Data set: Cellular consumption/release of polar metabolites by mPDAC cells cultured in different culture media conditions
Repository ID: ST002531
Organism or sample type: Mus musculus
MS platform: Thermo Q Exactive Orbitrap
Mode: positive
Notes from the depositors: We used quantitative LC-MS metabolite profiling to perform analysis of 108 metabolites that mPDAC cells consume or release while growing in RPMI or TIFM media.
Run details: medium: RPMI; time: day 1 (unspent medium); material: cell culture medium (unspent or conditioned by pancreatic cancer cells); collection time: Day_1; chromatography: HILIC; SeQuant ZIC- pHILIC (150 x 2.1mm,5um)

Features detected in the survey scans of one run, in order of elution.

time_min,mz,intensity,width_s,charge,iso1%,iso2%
13.00,130.107,1.1e5,52,-,-,-
13.00,220.134,1.0e5,121,-,-,-
13.00,318.301,6.4e4,46,-,-,-
13.00,238.200,6.1e4,98,-,-,-
13.00,239.150,5.4e4,18,-,-,-
13.00,228.233,5.3e4,36,-,-,-
13.00,186.113,5.1e4,23,-,-,-
13.00,171.138,5.0e4,25,-,-,-
13.00,154.087,5.0e4,30,-,-,-
13.00,177.128,4.9e4,20,-,-,-
13.00,424.001,4.7e4,33,-,-,-
13.02,74.079,3.2e5,19,-,-,-
13.02,134.095,2.9e5,20,-,-,-
13.02,140.118,1.7e5,23,-,-,-
13.02,254.114,1.4e5,102,-,-,-
13.02,182.078,1.1e5,13,-,-,-
13.02,212.085,8.9e4,24,-,-,-
13.02,216.092,5.8e4,22,-,-,-
13.02,222.071,5.5e4,16,-,-,-
13.02,204.124,4.9e4,102,-,-,-
13.02,141.066,4.7e4,33,-,-,-
13.02,123.850,4.5e4,17,-,-,-
13.02,275.278,4.4e4,7,-,-,-
13.02,255.098,4.3e4,76,-,-,-
13.02,399.892,4.1e4,58,-,-,-
13.04,133.103,3.8e5,19,-,-,-
13.04,138.120,3.0e5,20,-,-,-
13.04,177.061,1.8e5,14,-,-,-
13.04,155.079,9.5e4,8,-,-,-
13.04,159.564,9.1e4,27,-,-,-
13.04,424.119,7.6e4,8,-,-,-
13.04,278.212,6.1e4,16,-,-,-
13.04,142.087,5.7e4,36,-,-,-
13.04,119.100,5.2e4,22,-,-,-
13.04,257.223,5.0e4,18,-,-,-
13.04,155.118,4.8e4,30,-,-,-
13.04,350.416,4.4e4,16,-,-,-
13.04,159.623,4.4e4,24,-,-,-
13.04,143.421,4.1e4,22,-,-,-
13.06,138.109,2.3e5,16,-,-,-
13.06,164.930,1.4e5,68,-,-,-
13.06,139.120,7.1e4,6,-,-,-
13.06,133.077,5.6e4,17,-,-,-
13.06,242.908,4.8e4,44,-,-,-
13.06,144.102,4.8e4,93,-,-,-
13.06,142.123,4.7e4,7,-,-,-
13.08,193.134,2.1e5,240,-,-,-
13.08,214.181,4.7e4,54,-,-,-
13.08,662.516,4.4e4,8,-,-,-
13.10,138.092,6.7e4,24,-,-,-
13.10,387.311,6.4e4,22,-,-,-
13.10,252.145,5.9e4,31,-,-,-
13.10,213.094,5.2e4,42,-,-,-
13.10,244.933,4.6e4,19,-,-,-
13.10,189.149,4.1e4,122,-,-,-
13.12,188.958,5.9e4,35,-,-,-
13.12,183.113,5.6e4,29,-,-,-
13.12,218.212,4.8e4,6,-,-,-
13.12,139.087,4.1e4,36,-,-,-
13.12,278.124,4.0e4,61,-,-,-
13.14,136.097,6.0e4,36,-,-,-
13.14,158.118,4.3e4,34,-,-,-
13.16,212.106,8.2e4,28,-,-,-
13.16,149.024,7.4e4,103,-,-,-
13.16,275.278,4.4e4,68,-,-,-
13.18,298.220,1.7e5,19,-,-,-
13.18,202.108,4.9e4,39,-,-,-
13.18,460.132,4.7e4,11,-,-,-
13.18,335.084,4.2e4,7,-,-,-
13.20,183.975,6.5e4,56,-,-,-
13.20,133.084,6.4e4,12,-,-,-
13.20,138.100,5.9e4,11,-,-,-
13.22,438.150,1.4e5,12,-,-,-
13.22,197.135,4.7e4,22,-,-,-
13.22,174.128,4.2e4,22,-,-,-
13.22,171.121,4.1e4,13,-,-,-
13.24,138.110,1.2e5,10,-,-,-
13.24,293.223,5.2e4,127,-,-,-
13.24,281.169,4.5e4,22,-,-,-
13.26,402.877,4.8e4,28,-,-,-
13.28,120.104,3.6e5,11,-,-,-
13.30,196.159,2.0e5,22,-,-,-
13.30,164.113,5.8e4,18,-,-,-
13.33,161.129,6.8e4,21,-,-,-
13.41,168.152,1.8e5,16,-,-,-
13.41,104.074,5.5e4,23,-,-,-
13.43,159.568,4.4e4,26,-,-,-
13.47,320.214,1.4e5,47,-,-,-
13.51,137.083,4.1e4,62,-,-,-
13.55,203.956,4.8e4,75,-,-,-
13.57,319.162,2.6e5,26,1,13,-
13.65,342.203,4.2e4,46,-,-,-
13.67,239.150,4.8e4,32,-,-,-
13.67,104.067,4.7e4,7,-,-,-
13.69,104.075,5.2e4,36,-,-,-
13.71,316.189,9.5e4,50,1,18,-
13.71,360.324,4.7e4,52,-,-,-
13.73,405.200,4.8e4,74,-,-,-
13.73,148.061,4.1e4,51,-,-,-
13.75,261.122,4.7e5,45,1,15,-
13.75,302.148,9.5e4,40,-,-,-
13.75,193.095,5.1e4,39,-,-,-
13.77,250.179,4.1e4,40,-,-,-
13.81,400.888,1.4e5,69,-,-,-
13.87,104.068,4.5e4,12,-,-,-
13.89,273.961,4.6e4,61,-,-,-
13.89,155.082,4.2e4,31,-,-,-
13.89,339.177,4.1e4,49,-,-,-
13.91,638.289,4.5e4,13,-,-,-
13.93,164.137,5.5e4,31,-,-,-
13.93,238.156,4.1e4,19,-,-,-
13.95,212.150,5.3e4,69,-,-,-
13.97,130.081,1.4e5,7,-,-,-
13.97,258.182,4.1e4,40,-,-,-
13.99,143.040,1.6e5,98,-,-,-
13.99,123.056,8.4e4,22,-,-,-
13.99,159.569,8.1e4,19,-,-,-
13.99,315.159,6.8e4,19,-,-,-
13.99,147.088,5.8e4,8,-,-,-
13.99,275.104,5.6e4,19,-,-,-
13.99,79.990,5.2e4,56,-,-,-
14.01,147.121,1.4e5,19,-,-,-
14.01,147.123,1.3e5,17,-,-,-
14.01,212.106,1.0e5,16,-,-,-
14.01,424.006,4.6e4,23,-,-,-
14.01,147.067,4.5e4,10,-,-,-
14.01,502.999,4.5e4,17,-,-,-
14.01,147.160,4.4e4,16,-,-,-
14.01,310.202,4.3e4,16,-,-,-
14.03,84.081,5.9e5,8,1,10,-
14.03,147.094,1.8e5,5,-,-,-
14.03,161.097,1.3e5,106,-,-,-
14.03,130.071,7.5e4,11,-,-,-
14.03,147.136,7.4e4,6,-,-,-
14.03,158.101,5.0e4,20,-,-,-
14.03,92.071,4.5e4,19,-,-,-
14.03,167.716,4.3e4,19,-,-,-
14.05,231.070,1.8e5,23,-,-,-
14.05,225.091,8.0e4,23,-,-,-
14.05,250.052,6.9e4,22,-,-,-
14.05,293.219,5.6e4,10,-,-,-
14.05,276.145,5.6e4,14,-,-,-
14.05,285.070,4.6e4,16,-,-,-
14.05,267.114,4.3e4,23,-,-,-
14.07,169.095,3.3e5,16,-,-,-
14.07,152.130,2.7e5,19,-,-,-
14.07,359.165,1.3e5,11,-,-,-
14.07,212.106,9.9e4,14,-,-,-
14.07,191.103,7.6e4,12,-,-,-
14.07,213.095,7.3e4,29,-,-,-
14.07,135.103,6.4e4,18,-,-,-
14.07,186.149,6.2e4,18,-,-,-
14.07,289.054,5.4e4,13,-,-,-
14.07,266.079,5.3e4,18,-,-,-
14.07,340.191,5.3e4,13,-,-,-
14.07,668.103,4.7e4,11,-,-,-
14.07,256.175,4.3e4,6,-,-,-
14.09,313.176,1.6e5,175,-,-,-
14.09,364.221,1.2e5,17,-,-,-
14.09,363.047,9.9e4,17,-,-,-
14.09,638.282,8.2e4,12,-,-,-
14.09,297.042,7.4e4,17,-,-,-
14.09,85.051,6.2e4,23,-,-,-
14.09,264.160,5.4e4,98,-,-,-
14.09,198.124,4.9e4,34,-,-,-
14.09,369.057,4.5e4,22,-,-,-
14.09,586.856,4.4e4,19,-,-,-
14.09,424.002,4.4e4,17,-,-,-
14.09,159.512,4.2e4,21,-,-,-
14.11,191.077,5.6e5,18,1,8,-
14.11,147.108,3.1e5,19,-,-,-
14.11,147.105,1.7e5,19,-,-,-
14.11,130.083,1.3e5,11,-,-,-
14.11,212.085,1.1e5,31,-,-,-
14.11,135.123,7.3e4,19,-,-,-
14.11,469.017,6.5e4,14,-,-,-
14.11,197.097,6.3e4,14,-,-,-
14.11,215.095,6.2e4,19,-,-,-
14.11,89.098,5.7e4,19,-,-,-
14.11,236.074,4.6e4,28,-,-,-
14.11,122.082,4.4e4,70,-,-,-
14.13,147.096,1.1e5,20,-,-,-
14.13,192.139,4.0e4,27,-,-,-
14.15,148.110,3.8e5,18,-,-,-
14.15,212.087,9.1e4,22,-,-,-
14.15,147.125,8.6e4,13,-,-,-
14.15,147.128,8.5e4,19,-,-,-
14.15,130.107,7.7e4,17,-,-,-
14.15,129.076,6.3e4,23,-,-,-
14.15,523.466,4.9e4,19,-,-,-
14.15,120.066,4.7e4,10,-,-,-
14.15,481.018,4.6e4,20,-,-,-
14.17,266.135,1.3e5,26,-,-,-
14.17,424.100,7.2e4,8,-,-,-
14.17,131.084,6.0e4,23,-,-,-
14.17,154.130,5.4e4,19,-,-,-
14.17,315.255,4.3e4,11,-,-,-
14.19,140.119,4.8e4,7,-,-,-
14.19,136.062,4.7e4,7,-,-,-
14.19,142.123,4.3e4,68,-,-,-
